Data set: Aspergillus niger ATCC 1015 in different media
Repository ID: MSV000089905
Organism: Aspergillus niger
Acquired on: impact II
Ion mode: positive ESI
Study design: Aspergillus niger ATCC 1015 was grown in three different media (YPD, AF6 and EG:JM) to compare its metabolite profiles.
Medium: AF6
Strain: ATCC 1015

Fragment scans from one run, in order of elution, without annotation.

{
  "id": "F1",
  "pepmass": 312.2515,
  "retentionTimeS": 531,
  "mz_values": [131.080, 133.095, 135.074, 137.090, 147.112, 149.091, 165.123, 169.117, 179.138, 193.153, 195.132, 247.202, 248.205, 255.228],
  "intensity_values": [14, 10, 12, 14, 12, 21, 10, 26, 30, 14, 12, 100, 21, 26]
}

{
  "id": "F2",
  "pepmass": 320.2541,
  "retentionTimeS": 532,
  "mz_values": [145.096, 147.111, 154.996, 167.911, 177.909, 190.929, 199.167, 203.900, 206.112, 219.171, 220.174, 255.227, 264.230, 318.312],
  "intensity_values": [47, 52, 63, 100, 91, 92, 49, 68, 81, 81, 53, 50, 48, 58]
}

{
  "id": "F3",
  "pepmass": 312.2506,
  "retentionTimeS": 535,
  "mz_values": [121.096, 133.095, 147.110, 149.091, 151.107, 155.100, 165.122, 169.117, 179.139, 193.155, 247.203, 248.205, 255.228, 275.198],
  "intensity_values": [14, 26, 14, 18, 15, 24, 16, 16, 15, 18, 100, 33, 19, 20]
}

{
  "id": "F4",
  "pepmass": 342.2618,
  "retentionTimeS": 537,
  "mz_values": [135.111, 163.143, 175.142, 240.229, 243.207, 245.223, 246.227, 261.218, 263.234, 279.229, 280.261, 281.245, 283.260, 340.356],
  "intensity_values": [18, 18, 17, 26, 17, 82, 17, 39, 100, 62, 57, 20, 39, 20]
}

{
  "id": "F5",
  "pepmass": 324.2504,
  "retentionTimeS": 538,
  "mz_values": [161.127, 165.159, 175.143, 179.174, 221.223, 245.223, 246.226, 263.234, 264.237, 277.214, 280.261, 281.264, 294.240, 307.225],
  "intensity_values": [8, 9, 9, 11, 9, 82, 20, 100, 20, 23, 76, 16, 10, 16]
}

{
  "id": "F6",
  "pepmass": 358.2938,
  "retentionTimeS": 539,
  "mz_values": [121.096, 137.089, 155.102, 161.126, 163.143, 179.138, 183.133, 243.208, 261.219, 263.233, 282.275, 293.209, 297.277, 324.325],
  "intensity_values": [29, 23, 32, 29, 22, 24, 26, 23, 25, 24, 46, 40, 100, 36]
}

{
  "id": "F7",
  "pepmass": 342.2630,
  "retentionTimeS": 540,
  "mz_values": [121.096, 133.096, 135.111, 147.112, 155.101, 159.112, 161.127, 175.143, 212.876, 240.229, 243.208, 261.218, 263.233, 283.261],
  "intensity_values": [33, 36, 39, 34, 36, 40, 51, 38, 35, 62, 37, 49, 41, 100]
}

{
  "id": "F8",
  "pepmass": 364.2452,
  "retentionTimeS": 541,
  "mz_values": [194.110, 196.970, 227.056, 267.050, 280.235, 280.260, 297.259, 316.223, 318.239, 319.241, 320.254, 321.259, 327.271, 364.245],
  "intensity_values": [2, 1, 1, 1, 1, 1, 1, 2, 6, 1, 5, 1, 1, 100]
}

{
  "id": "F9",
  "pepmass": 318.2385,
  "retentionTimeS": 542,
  "mz_values": [172.129, 208.939, 245.224, 255.228, 261.218, 262.220, 263.234, 279.229, 280.232, 281.244, 315.192, 316.223, 316.283, 318.239],
  "intensity_values": [11, 14, 14, 12, 16, 13, 16, 49, 22, 16, 18, 47, 29, 100]
}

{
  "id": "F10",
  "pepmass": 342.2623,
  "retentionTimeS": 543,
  "mz_values": [121.096, 135.112, 145.095, 159.112, 161.127, 163.107, 163.143, 169.118, 219.206, 240.230, 243.208, 261.217, 283.261, 340.356],
  "intensity_values": [98, 100, 50, 60, 51, 48, 51, 59, 65, 50, 49, 62, 91, 50]
}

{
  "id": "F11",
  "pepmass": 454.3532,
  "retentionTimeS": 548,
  "mz_values": [226.049, 239.055, 245.221, 251.057, 261.220, 263.233, 266.081, 277.216, 280.262, 283.260, 340.241, 349.169, 358.251, 452.485],
  "intensity_values": [64, 52, 48, 51, 38, 50, 40, 37, 40, 100, 80, 40, 58, 37]
}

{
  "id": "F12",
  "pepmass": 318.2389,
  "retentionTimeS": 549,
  "mz_values": [116.065, 123.112, 155.101, 155.990, 167.912, 169.012, 170.006, 183.997, 185.925, 190.929, 200.866, 208.941, 219.171, 255.229],
  "intensity_values": [25, 31, 28, 47, 27, 40, 41, 27, 26, 34, 23, 39, 88, 100]
}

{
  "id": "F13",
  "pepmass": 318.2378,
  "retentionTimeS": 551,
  "mz_values": [155.991, 160.906, 167.912, 170.006, 172.126, 178.917, 183.995, 190.927, 203.139, 219.171, 255.228, 256.232, 270.238, 318.237],
  "intensity_values": [35, 29, 31, 40, 28, 59, 39, 43, 29, 64, 100, 37, 38, 34]
}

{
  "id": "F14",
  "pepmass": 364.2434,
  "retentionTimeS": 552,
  "mz_values": [119.080, 141.086, 149.090, 190.080, 194.112, 200.082, 218.092, 262.221, 318.241, 319.238, 320.254, 321.259, 324.324, 364.243],
  "intensity_values": [8, 9, 10, 5, 11, 7, 6, 8, 14, 7, 23, 8, 100, 12]
}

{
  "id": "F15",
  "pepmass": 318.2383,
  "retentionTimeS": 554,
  "mz_values": [119.079, 123.110, 155.101, 155.990, 167.912, 169.117, 170.005, 185.992, 190.930, 211.050, 219.170, 220.174, 255.229, 318.239],
  "intensity_values": [21, 30, 36, 35, 23, 38, 23, 20, 44, 26, 63, 35, 100, 61]
}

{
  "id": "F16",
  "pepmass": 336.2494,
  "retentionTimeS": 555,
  "mz_values": [145.095, 154.118, 168.132, 169.118, 179.138, 194.110, 220.127, 221.130, 261.219, 277.260, 278.245, 279.248, 295.274, 296.278],
  "intensity_values": [3, 5, 5, 3, 4, 3, 100, 11, 5, 7, 27, 7, 20, 3]
}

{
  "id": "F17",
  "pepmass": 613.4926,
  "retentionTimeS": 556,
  "mz_values": [169.118, 252.229, 261.219, 263.234, 279.229, 280.233, 280.260, 282.277, 296.256, 297.259, 318.238, 319.242, 320.245, 372.346],
  "intensity_values": [3, 3, 4, 4, 19, 8, 4, 5, 19, 8, 100, 24, 3, 4]
}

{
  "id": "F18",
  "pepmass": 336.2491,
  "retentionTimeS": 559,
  "mz_values": [121.096, 141.121, 145.095, 157.027, 172.858, 183.132, 206.111, 220.127, 221.129, 261.221, 277.261, 278.245, 295.272, 336.251],
  "intensity_values": [5, 5, 10, 5, 8, 6, 100, 48, 7, 6, 5, 10, 20, 7]
}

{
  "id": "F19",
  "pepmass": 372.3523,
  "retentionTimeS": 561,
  "mz_values": [283.260, 311.292, 312.296, 313.298, 324.325, 325.328],
  "intensity_values": [6, 100, 24, 3, 11, 3]
}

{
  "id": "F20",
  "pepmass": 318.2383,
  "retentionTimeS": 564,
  "mz_values": [116.066, 155.101, 167.913, 179.138, 190.927, 208.939, 219.170, 254.244, 255.229, 256.233, 298.272, 299.274, 301.142, 318.237],
  "intensity_values": [2, 6, 3, 2, 5, 3, 7, 7, 100, 25, 38, 7, 2, 6]
}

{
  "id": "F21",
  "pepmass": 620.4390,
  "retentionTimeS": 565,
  "mz_values": [133.080, 165.086, 177.107, 209.112, 233.186, 259.203, 277.213, 278.216, 279.229, 296.255, 318.238, 319.242, 321.241, 322.269],
  "intensity_values": [20, 9, 18, 8, 32, 9, 72, 13, 12, 6, 100, 21, 8, 13]
}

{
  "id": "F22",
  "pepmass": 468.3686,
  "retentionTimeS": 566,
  "mz_values": [149.127, 155.102, 170.113, 172.127, 175.143, 194.110, 245.223, 263.235, 265.250, 277.212, 282.277, 318.238, 335.190, 349.169],
  "intensity_values": [24, 25, 73, 30, 21, 28, 65, 60, 38, 37, 100, 25, 22, 27]
}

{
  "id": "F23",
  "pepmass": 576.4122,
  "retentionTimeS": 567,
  "mz_values": [133.080, 165.086, 177.107, 209.114, 233.186, 234.191, 259.204, 277.214, 278.218, 282.277, 296.256, 318.238, 321.240, 447.260],
  "intensity_values": [32, 24, 28, 15, 47, 13, 7, 100, 26, 13, 7, 18, 8, 13]
}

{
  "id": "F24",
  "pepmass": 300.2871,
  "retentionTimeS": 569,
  "mz_values": [121.096, 122.099, 131.079, 135.111, 139.106, 149.127, 153.122, 159.111, 167.138, 169.117, 170.120, 177.159, 240.264, 298.344],
  "intensity_values": [77, 26, 23, 100, 27, 62, 27, 21, 31, 32, 25, 24, 33, 25]
}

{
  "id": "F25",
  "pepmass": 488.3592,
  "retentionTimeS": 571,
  "mz_values": [165.086, 170.113, 226.049, 233.186, 245.222, 252.065, 266.083, 277.215, 280.261, 282.276, 318.238, 319.242, 349.166, 351.184],
  "intensity_values": [9, 12, 11, 19, 11, 9, 9, 24, 11, 10, 100, 21, 17, 27]
}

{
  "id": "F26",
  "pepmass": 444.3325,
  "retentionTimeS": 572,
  "mz_values": [121.059, 140.982, 165.085, 183.029, 233.187, 277.214, 278.080, 279.228, 282.276, 296.255, 318.240, 349.168, 351.181, 354.169],
  "intensity_values": [51, 42, 55, 48, 75, 59, 44, 100, 81, 58, 45, 75, 53, 46]
}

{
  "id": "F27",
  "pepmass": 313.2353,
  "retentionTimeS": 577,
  "mz_values": [119.079, 121.096, 147.110, 149.127, 155.102, 165.122, 169.117, 173.128, 181.118, 247.201, 248.206, 255.228, 261.219, 293.170],
  "intensity_values": [25, 23, 18, 16, 25, 29, 20, 19, 17, 100, 39, 67, 17, 16]
}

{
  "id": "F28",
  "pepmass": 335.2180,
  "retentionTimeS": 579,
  "mz_values": [135.111, 149.126, 162.828, 164.866, 175.143, 187.144, 206.110, 220.127, 221.131, 234.142, 249.829, 254.863, 285.850, 295.271],
  "intensity_values": [16, 13, 13, 15, 20, 11, 57, 100, 12, 18, 16, 20, 13, 18]
}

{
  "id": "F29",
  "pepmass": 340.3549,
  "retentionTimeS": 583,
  "mz_values": [119.080, 135.111, 147.112, 149.127, 153.122, 159.112, 161.127, 169.116, 173.127, 183.861, 212.877, 240.229, 296.327, 340.356],
  "intensity_values": [4, 6, 5, 6, 6, 5, 6, 5, 6, 5, 6, 12, 5, 100]
}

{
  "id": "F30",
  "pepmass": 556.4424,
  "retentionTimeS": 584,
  "mz_values": [133.080, 177.108, 221.134, 225.109, 270.240, 280.261, 283.261, 311.292, 318.240, 327.199, 352.178, 371.226, 372.229, 383.242],
  "intensity_values": [100, 90, 35, 27, 36, 22, 26, 25, 20, 26, 21, 81, 23, 20]
}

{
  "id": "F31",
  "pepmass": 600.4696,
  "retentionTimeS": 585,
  "mz_values": [133.080, 177.107, 215.123, 216.130, 263.233, 277.214, 279.229, 290.208, 296.258, 311.292, 312.296, 318.237, 351.180, 415.252],
  "intensity_values": [17, 30, 53, 8, 5, 6, 7, 8, 6, 100, 17, 39, 6, 15]
}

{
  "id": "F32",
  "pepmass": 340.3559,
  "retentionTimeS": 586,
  "mz_values": [121.096, 135.112, 147.112, 149.127, 154.118, 183.861, 196.881, 212.877, 219.207, 233.221, 240.229, 245.222, 283.260, 340.355],
  "intensity_values": [3, 7, 4, 3, 3, 6, 4, 6, 3, 3, 13, 3, 3, 100]
}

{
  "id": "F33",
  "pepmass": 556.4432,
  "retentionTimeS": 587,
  "mz_values": [133.080, 177.107, 201.109, 221.135, 239.143, 268.059, 280.260, 283.261, 311.291, 318.240, 327.199, 340.319, 366.261, 371.226],
  "intensity_values": [100, 75, 48, 25, 20, 17, 29, 20, 84, 33, 22, 37, 21, 69]
}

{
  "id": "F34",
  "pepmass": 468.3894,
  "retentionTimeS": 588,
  "mz_values": [133.080, 155.101, 170.113, 172.129, 177.107, 239.146, 245.222, 263.234, 279.228, 283.173, 296.257, 311.292, 368.351, 466.499],
  "intensity_values": [40, 70, 100, 38, 30, 18, 18, 30, 38, 51, 31, 29, 44, 18]
}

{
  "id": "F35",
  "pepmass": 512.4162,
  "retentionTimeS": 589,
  "mz_values": [133.080, 155.101, 170.113, 177.108, 215.973, 238.100, 240.076, 245.222, 280.262, 318.238, 327.199, 508.546, 509.549, 510.551],
  "intensity_values": [67, 18, 22, 41, 24, 24, 18, 36, 17, 18, 35, 100, 96, 24]
}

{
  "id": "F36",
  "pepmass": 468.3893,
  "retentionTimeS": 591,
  "mz_values": [133.080, 152.101, 155.101, 170.112, 172.128, 177.107, 195.119, 245.223, 263.233, 279.229, 280.261, 283.173, 296.255, 368.352],
  "intensity_values": [28, 18, 82, 100, 29, 46, 18, 38, 41, 24, 17, 49, 34, 26]
}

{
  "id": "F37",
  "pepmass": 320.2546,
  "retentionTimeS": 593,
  "mz_values": [149.017, 167.912, 172.001, 177.908, 185.922, 190.926, 208.940, 219.170, 235.848, 255.227, 256.231, 301.140, 317.191, 318.316],
  "intensity_values": [54, 61, 29, 54, 34, 39, 36, 100, 34, 52, 32, 32, 29, 34]
}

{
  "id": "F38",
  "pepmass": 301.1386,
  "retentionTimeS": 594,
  "mz_values": [121.096, 133.094, 135.111, 155.101, 161.127, 170.121, 172.128, 184.136, 189.159, 189.861, 199.855, 212.233, 257.263, 298.308],
  "intensity_values": [33, 39, 35, 57, 37, 30, 34, 29, 33, 39, 31, 100, 35, 28]
}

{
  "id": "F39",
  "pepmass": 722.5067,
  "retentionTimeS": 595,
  "mz_values": [133.080, 149.018, 155.102, 165.086, 175.092, 177.107, 209.113, 211.128, 247.202, 248.205, 273.219, 291.229, 292.233, 318.238],
  "intensity_values": [37, 10, 8, 18, 10, 44, 10, 9, 65, 13, 11, 100, 23, 19]
}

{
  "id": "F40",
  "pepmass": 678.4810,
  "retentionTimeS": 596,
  "mz_values": [133.080, 165.086, 177.107, 209.113, 247.202, 248.205, 291.229, 292.233, 302.242, 318.238, 366.260, 367.263, 551.330, 607.392],
  "intensity_values": [54, 22, 33, 19, 90, 17, 100, 29, 20, 37, 40, 18, 46, 36]
}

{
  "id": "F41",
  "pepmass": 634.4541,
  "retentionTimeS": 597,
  "mz_values": [133.080, 165.087, 177.107, 209.113, 247.203, 248.206, 280.261, 291.230, 292.233, 318.238, 319.242, 320.253, 335.258, 336.251],
  "intensity_values": [22, 17, 25, 14, 63, 11, 7, 100, 20, 91, 17, 13, 10, 11]
}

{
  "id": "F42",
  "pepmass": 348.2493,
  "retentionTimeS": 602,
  "mz_values": [137.101, 155.102, 172.857, 190.869, 200.865, 227.197, 247.075, 248.076, 283.264, 284.267, 291.066, 292.071, 302.244, 303.241],
  "intensity_values": [21, 41, 82, 22, 25, 57, 70, 25, 23, 24, 100, 22, 56, 21]
}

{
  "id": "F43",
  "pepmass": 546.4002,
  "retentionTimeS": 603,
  "mz_values": [121.060, 133.080, 147.075, 163.106, 165.086, 177.107, 209.113, 247.202, 248.205, 291.229, 292.233, 302.243, 318.238, 403.232],
  "intensity_values": [12, 30, 7, 7, 33, 20, 23, 82, 17, 100, 24, 10, 8, 13]
}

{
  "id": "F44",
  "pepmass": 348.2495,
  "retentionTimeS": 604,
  "mz_values": [121.095, 145.096, 149.127, 155.101, 172.857, 190.868, 200.864, 236.122, 245.223, 247.074, 283.260, 284.264, 291.063, 302.242],
  "intensity_values": [24, 24, 29, 28, 38, 42, 43, 30, 27, 100, 39, 25, 65, 66]
}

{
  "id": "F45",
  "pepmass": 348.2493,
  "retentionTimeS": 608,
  "mz_values": [147.111, 163.144, 172.856, 189.158, 200.864, 227.199, 230.888, 236.124, 241.231, 247.038, 247.075, 267.836, 291.064, 302.246],
  "intensity_values": [25, 28, 67, 26, 34, 27, 25, 39, 25, 29, 100, 25, 39, 33]
}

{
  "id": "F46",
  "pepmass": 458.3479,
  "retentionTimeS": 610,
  "mz_values": [121.060, 133.080, 165.085, 177.108, 226.049, 228.228, 245.222, 247.203, 248.206, 277.214, 291.229, 292.233, 302.245, 315.178],
  "intensity_values": [41, 45, 99, 26, 43, 85, 28, 96, 30, 27, 100, 29, 22, 38]
}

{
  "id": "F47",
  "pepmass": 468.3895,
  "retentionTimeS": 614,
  "mz_values": [133.080, 155.101, 170.113, 177.107, 195.118, 227.196, 239.145, 245.223, 263.234, 270.240, 280.260, 283.172, 284.176, 466.498],
  "intensity_values": [100, 12, 42, 55, 22, 31, 29, 7, 17, 20, 12, 79, 13, 11]
}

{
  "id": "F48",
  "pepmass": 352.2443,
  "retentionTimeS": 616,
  "mz_values": [137.100, 140.102, 149.090, 149.126, 150.083, 154.118, 194.111, 225.042, 227.197, 236.122, 248.122, 254.864, 293.212, 299.785],
  "intensity_values": [44, 36, 28, 25, 53, 36, 100, 24, 39, 60, 29, 36, 25, 35]
}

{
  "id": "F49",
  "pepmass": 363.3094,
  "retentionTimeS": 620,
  "mz_values": [133.078, 155.100, 172.128, 176.138, 194.111, 195.118, 206.111, 225.041, 244.153, 280.149, 318.239, 320.254, 321.257, 327.271],
  "intensity_values": [11, 13, 12, 14, 30, 33, 14, 20, 13, 19, 73, 100, 24, 14]
}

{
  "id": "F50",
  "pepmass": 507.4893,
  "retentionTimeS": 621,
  "mz_values": [149.127, 219.207, 220.210, 237.218, 238.221, 239.233, 254.245, 255.248, 256.260, 266.282, 267.285, 268.297, 269.300, 504.515],
  "intensity_values": [6, 36, 6, 29, 6, 7, 100, 18, 12, 18, 5, 83, 16, 7]
}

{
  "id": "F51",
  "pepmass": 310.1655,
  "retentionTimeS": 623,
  "mz_values": [155.101, 172.129, 247.202, 254.245, 261.219, 275.198, 277.214, 279.230, 292.224, 293.209, 294.212, 294.240, 295.224, 296.256],
  "intensity_values": [32, 27, 53, 34, 24, 62, 76, 57, 26, 100, 20, 17, 38, 17]
}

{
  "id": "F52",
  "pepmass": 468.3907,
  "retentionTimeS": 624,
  "mz_values": [133.080, 154.117, 169.190, 170.112, 171.144, 177.107, 227.197, 239.145, 263.235, 270.240, 270.276, 280.260, 283.173, 466.498],
  "intensity_values": [76, 41, 17, 100, 46, 75, 84, 18, 23, 20, 73, 22, 33, 25]
}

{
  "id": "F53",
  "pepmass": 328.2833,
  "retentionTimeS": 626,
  "mz_values": [121.096, 125.090, 135.111, 139.106, 149.127, 163.143, 177.159, 191.174, 215.885, 240.265, 247.239, 265.250, 282.277, 326.377],
  "intensity_values": [41, 27, 73, 32, 70, 42, 28, 32, 33, 76, 78, 55, 100, 30]
}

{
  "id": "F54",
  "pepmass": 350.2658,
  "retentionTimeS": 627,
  "mz_values": [137.101, 155.101, 165.106, 172.128, 172.860, 194.111, 200.863, 220.126, 247.076, 254.867, 289.786, 302.243, 304.258, 307.309],
  "intensity_values": [41, 43, 26, 37, 26, 100, 25, 43, 27, 28, 29, 25, 44, 27]
}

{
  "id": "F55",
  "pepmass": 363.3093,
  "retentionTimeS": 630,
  "mz_values": [147.112, 161.127, 163.144, 176.139, 178.997, 194.109, 195.118, 230.887, 310.309, 315.182, 316.221, 318.239, 320.255, 321.257],
  "intensity_values": [21, 16, 14, 12, 12, 14, 19, 20, 12, 12, 12, 40, 100, 15]
}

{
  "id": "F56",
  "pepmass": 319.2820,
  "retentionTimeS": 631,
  "mz_values": [133.924, 135.111, 135.920, 147.111, 167.913, 170.007, 200.862, 215.861, 219.170, 220.173, 233.850, 255.229, 256.260, 298.271],
  "intensity_values": [19, 14, 14, 11, 22, 18, 12, 21, 57, 21, 19, 100, 13, 12]
}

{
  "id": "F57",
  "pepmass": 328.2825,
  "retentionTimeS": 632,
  "mz_values": [121.008, 121.096, 135.111, 149.127, 161.127, 163.143, 177.159, 215.885, 230.860, 240.265, 247.239, 265.250, 282.277, 326.376],
  "intensity_values": [56, 87, 89, 93, 32, 55, 41, 70, 36, 94, 82, 67, 100, 93]
}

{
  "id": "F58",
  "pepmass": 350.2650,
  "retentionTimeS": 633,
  "mz_values": [135.111, 137.101, 155.102, 172.857, 179.139, 194.110, 200.876, 227.197, 234.108, 234.142, 236.122, 248.122, 276.156, 350.265],
  "intensity_values": [36, 100, 36, 43, 30, 76, 30, 37, 48, 35, 73, 46, 40, 36]
}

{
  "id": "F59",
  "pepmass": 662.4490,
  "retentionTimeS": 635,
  "mz_values": [133.080, 165.086, 177.107, 205.103, 220.127, 247.202, 291.230, 302.243, 318.239, 336.250, 350.264, 366.260, 495.267, 551.330],
  "intensity_values": [34, 17, 41, 25, 18, 54, 100, 20, 48, 21, 19, 23, 28, 23]
}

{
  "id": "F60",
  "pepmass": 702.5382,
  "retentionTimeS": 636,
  "mz_values": [133.080, 177.107, 178.110, 194.109, 205.103, 221.133, 247.203, 265.161, 291.230, 292.233, 318.238, 364.246, 503.306, 504.311],
  "intensity_values": [84, 100, 9, 10, 27, 27, 28, 9, 54, 11, 14, 13, 27, 11]
}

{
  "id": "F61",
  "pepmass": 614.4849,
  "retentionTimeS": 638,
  "mz_values": [133.080, 165.086, 177.107, 205.103, 209.114, 221.134, 247.202, 291.229, 292.232, 318.238, 319.242, 371.226, 415.253, 416.257],
  "intensity_values": [95, 19, 98, 17, 10, 19, 59, 90, 14, 100, 21, 13, 40, 9]
}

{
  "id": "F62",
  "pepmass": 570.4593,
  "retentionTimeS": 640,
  "mz_values": [133.080, 165.086, 177.107, 209.113, 221.134, 247.203, 266.282, 283.172, 284.291, 291.229, 292.233, 327.200, 371.226, 403.232],
  "intensity_values": [100, 17, 83, 16, 18, 46, 13, 15, 18, 65, 11, 16, 52, 17]
}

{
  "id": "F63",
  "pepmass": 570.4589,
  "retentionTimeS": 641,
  "mz_values": [133.080, 165.086, 177.107, 209.113, 221.134, 247.202, 266.282, 283.173, 284.292, 291.229, 327.200, 371.226, 403.232, 504.514],
  "intensity_values": [100, 14, 98, 13, 13, 48, 11, 13, 16, 62, 17, 59, 13, 13]
}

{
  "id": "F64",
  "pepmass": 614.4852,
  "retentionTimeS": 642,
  "mz_values": [133.080, 177.107, 221.134, 247.202, 279.229, 288.252, 290.206, 291.229, 292.230, 318.238, 319.241, 320.251, 371.226, 415.253],
  "intensity_values": [26, 31, 7, 11, 4, 4, 6, 26, 4, 100, 18, 7, 4, 16]
}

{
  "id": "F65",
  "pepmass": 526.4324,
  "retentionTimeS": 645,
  "mz_values": [133.080, 165.086, 177.107, 178.111, 195.118, 209.113, 221.134, 239.145, 247.203, 283.173, 291.230, 327.200, 328.204, 359.205],
  "intensity_values": [100, 17, 73, 8, 10, 15, 11, 18, 34, 24, 38, 72, 13, 20]
}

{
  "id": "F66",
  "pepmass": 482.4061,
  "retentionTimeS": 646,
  "mz_values": [133.080, 134.084, 177.107, 195.118, 207.028, 221.135, 223.060, 239.145, 247.202, 281.048, 283.173, 284.178, 299.060, 480.515],
  "intensity_values": [92, 7, 71, 22, 9, 8, 16, 30, 9, 19, 98, 13, 9, 100]
}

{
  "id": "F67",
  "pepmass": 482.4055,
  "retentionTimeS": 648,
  "mz_values": [133.080, 165.086, 177.107, 195.119, 223.060, 239.145, 247.202, 277.214, 281.049, 283.173, 284.176, 291.230, 315.178, 480.515],
  "intensity_values": [75, 17, 59, 18, 9, 20, 22, 9, 10, 75, 10, 22, 18, 100]
}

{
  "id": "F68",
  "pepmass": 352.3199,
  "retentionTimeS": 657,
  "mz_values": [137.102, 149.127, 151.092, 153.122, 172.111, 177.122, 194.110, 195.170, 204.084, 209.186, 236.122, 335.292, 349.182, 350.228],
  "intensity_values": [49, 35, 33, 45, 39, 37, 52, 38, 100, 55, 79, 38, 46, 54]
}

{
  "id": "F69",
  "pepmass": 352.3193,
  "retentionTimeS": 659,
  "mz_values": [133.096, 151.091, 161.128, 167.138, 169.117, 194.111, 222.107, 236.122, 248.122, 254.866, 262.139, 275.197, 293.208, 349.184],
  "intensity_values": [41, 42, 51, 58, 51, 93, 83, 100, 82, 45, 40, 66, 48, 57]
}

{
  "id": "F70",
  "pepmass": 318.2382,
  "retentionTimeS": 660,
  "mz_values": [119.080, 131.079, 133.924, 135.919, 149.127, 155.100, 169.118, 187.108, 219.171, 233.852, 255.229, 256.261, 298.271, 318.238],
  "intensity_values": [12, 14, 42, 17, 19, 17, 16, 13, 29, 14, 100, 25, 14, 34]
}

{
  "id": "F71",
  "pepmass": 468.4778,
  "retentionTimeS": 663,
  "mz_values": [170.113, 171.144, 226.249, 227.252, 241.213, 244.260, 254.281, 255.284, 269.245, 272.292, 466.351, 466.500, 466.535, 468.478],
  "intensity_values": [25, 17, 100, 21, 57, 39, 86, 20, 58, 26, 34, 17, 17, 32]
}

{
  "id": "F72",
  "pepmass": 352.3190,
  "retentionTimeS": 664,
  "mz_values": [137.101, 147.112, 149.127, 155.100, 170.008, 194.110, 234.106, 236.122, 247.202, 248.122, 254.864, 293.209, 304.187, 350.228],
  "intensity_values": [91, 46, 60, 56, 48, 100, 66, 96, 53, 63, 50, 55, 53, 47]
}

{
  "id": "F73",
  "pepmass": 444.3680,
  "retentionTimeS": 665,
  "mz_values": [158.006, 160.092, 161.095, 178.102, 238.048, 256.262, 270.240, 275.107, 279.228, 311.293, 312.295, 318.239, 352.678, 384.344],
  "intensity_values": [2, 44, 3, 10, 2, 3, 3, 3, 2, 100, 26, 4, 5, 3]
}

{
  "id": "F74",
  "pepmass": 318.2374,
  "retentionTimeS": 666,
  "mz_values": [121.095, 133.925, 137.917, 155.101, 155.989, 215.862, 219.171, 235.848, 244.045, 255.229, 256.233, 256.261, 315.176, 318.238],
  "intensity_values": [13, 20, 13, 29, 19, 22, 51, 15, 13, 100, 18, 52, 20, 39]
}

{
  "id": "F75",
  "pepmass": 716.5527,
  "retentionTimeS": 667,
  "mz_values": [133.080, 177.107, 178.111, 194.110, 221.134, 265.163, 279.228, 318.238, 334.234, 352.178, 366.261, 388.153, 424.451, 503.307],
  "intensity_values": [81, 100, 13, 13, 28, 17, 15, 34, 15, 15, 21, 13, 20, 41]
}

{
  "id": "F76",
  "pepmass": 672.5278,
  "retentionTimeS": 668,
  "mz_values": [133.080, 177.108, 194.111, 221.135, 280.261, 302.244, 318.239, 332.217, 334.233, 350.228, 364.244, 366.260, 378.224, 459.281],
  "intensity_values": [100, 96, 19, 27, 20, 71, 85, 23, 35, 32, 38, 50, 27, 43]
}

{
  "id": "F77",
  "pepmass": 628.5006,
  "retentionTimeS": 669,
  "mz_values": [133.080, 177.107, 195.133, 221.135, 277.215, 279.228, 280.261, 318.238, 319.241, 320.251, 332.217, 334.233, 336.249, 415.253],
  "intensity_values": [31, 39, 10, 9, 7, 7, 7, 100, 19, 6, 6, 16, 15, 17]
}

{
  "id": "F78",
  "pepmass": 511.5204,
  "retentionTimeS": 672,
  "mz_values": [256.261, 257.264, 268.297, 269.301, 507.534, 508.544, 509.549],
  "intensity_values": [100, 17, 6, 7, 10, 21, 9]
}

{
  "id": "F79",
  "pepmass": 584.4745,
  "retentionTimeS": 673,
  "mz_values": [133.080, 134.084, 177.107, 221.134, 239.145, 256.260, 283.174, 288.250, 290.207, 318.238, 326.303, 327.200, 371.227, 372.230],
  "intensity_values": [82, 8, 100, 20, 15, 18, 14, 10, 15, 28, 8, 27, 59, 14]
}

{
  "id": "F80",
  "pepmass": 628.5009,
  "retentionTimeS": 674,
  "mz_values": [133.080, 177.107, 195.133, 261.219, 263.234, 279.230, 280.262, 318.238, 319.242, 320.254, 332.218, 334.233, 336.249, 415.253],
  "intensity_values": [16, 21, 11, 6, 7, 8, 9, 100, 18, 5, 7, 15, 16, 8]
}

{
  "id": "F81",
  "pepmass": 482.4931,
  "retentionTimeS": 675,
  "mz_values": [226.249, 227.252, 244.260, 245.263, 283.261, 284.264, 480.514, 482.494],
  "intensity_values": [100, 15, 33, 5, 57, 11, 17, 24]
}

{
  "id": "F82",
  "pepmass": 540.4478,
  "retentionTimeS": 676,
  "mz_values": [133.080, 177.107, 210.105, 221.135, 226.249, 227.253, 239.146, 256.260, 257.263, 282.277, 283.173, 302.266, 327.200, 341.268],
  "intensity_values": [94, 75, 15, 17, 100, 18, 22, 88, 21, 69, 24, 14, 81, 17]
}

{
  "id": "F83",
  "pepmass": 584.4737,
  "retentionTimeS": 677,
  "mz_values": [133.080, 177.107, 221.133, 256.260, 257.264, 282.276, 283.262, 288.251, 290.205, 311.292, 313.272, 318.238, 327.201, 371.226],
  "intensity_values": [39, 49, 12, 100, 12, 13, 11, 18, 9, 11, 17, 10, 9, 29]
}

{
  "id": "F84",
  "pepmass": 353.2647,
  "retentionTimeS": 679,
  "mz_values": [135.111, 194.111, 206.111, 220.126, 222.107, 234.106, 236.122, 248.123, 250.137, 254.864, 275.198, 293.208, 310.168, 350.231],
  "intensity_values": [29, 68, 26, 28, 45, 33, 100, 89, 32, 24, 34, 29, 61, 24]
}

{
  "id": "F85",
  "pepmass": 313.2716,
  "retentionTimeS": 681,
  "mz_values": [119.079, 121.096, 133.096, 135.110, 149.091, 163.108, 165.123, 173.128, 179.138, 219.171, 247.202, 248.206, 255.228, 256.261],
  "intensity_values": [20, 19, 24, 17, 19, 19, 44, 17, 32, 19, 100, 35, 84, 29]
}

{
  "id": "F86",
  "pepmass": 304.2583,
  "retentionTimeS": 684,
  "mz_values": [155.990, 169.980, 173.128, 179.103, 187.037, 187.143, 202.863, 212.232, 213.239, 220.127, 233.149, 245.188, 268.261, 302.264],
  "intensity_values": [25, 14, 14, 23, 16, 17, 16, 100, 14, 25, 16, 29, 30, 21]
}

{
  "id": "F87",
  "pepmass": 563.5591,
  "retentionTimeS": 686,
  "mz_values": [135.111, 149.127, 163.143, 177.159, 198.181, 212.197, 226.213, 247.239, 248.242, 265.250, 266.253, 282.277, 283.280, 284.290],
  "intensity_values": [3, 3, 3, 2, 3, 3, 3, 27, 5, 26, 5, 100, 20, 6]
}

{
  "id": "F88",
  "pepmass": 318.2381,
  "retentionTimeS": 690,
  "mz_values": [135.920, 139.105, 142.118, 147.111, 149.091, 170.005, 183.996, 219.171, 220.175, 255.229, 256.231, 256.261, 257.263, 318.239],
  "intensity_values": [12, 12, 11, 14, 11, 23, 18, 48, 19, 100, 32, 64, 16, 47]
}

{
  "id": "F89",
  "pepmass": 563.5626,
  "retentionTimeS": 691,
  "mz_values": [149.127, 163.143, 177.159, 184.165, 247.239, 248.243, 265.250, 266.253, 266.282, 282.277, 283.280, 284.291, 504.515, 561.398],
  "intensity_values": [3, 3, 3, 3, 26, 4, 29, 6, 5, 100, 21, 11, 5, 3]
}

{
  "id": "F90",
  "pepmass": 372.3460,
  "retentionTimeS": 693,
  "mz_values": [268.261, 283.261, 284.264, 311.292, 312.297, 324.325, 325.328, 354.335, 368.388, 368.424, 369.297, 369.389, 369.427, 370.300],
  "intensity_values": [6, 27, 8, 23, 6, 30, 10, 6, 5, 46, 100, 6, 27, 26]
}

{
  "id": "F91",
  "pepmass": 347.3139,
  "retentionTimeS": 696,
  "mz_values": [123.113, 133.096, 135.112, 137.102, 139.106, 147.111, 155.101, 180.095, 219.206, 234.106, 240.230, 245.223, 248.123, 283.261],
  "intensity_values": [34, 50, 36, 47, 27, 27, 65, 33, 37, 36, 32, 49, 63, 100]
}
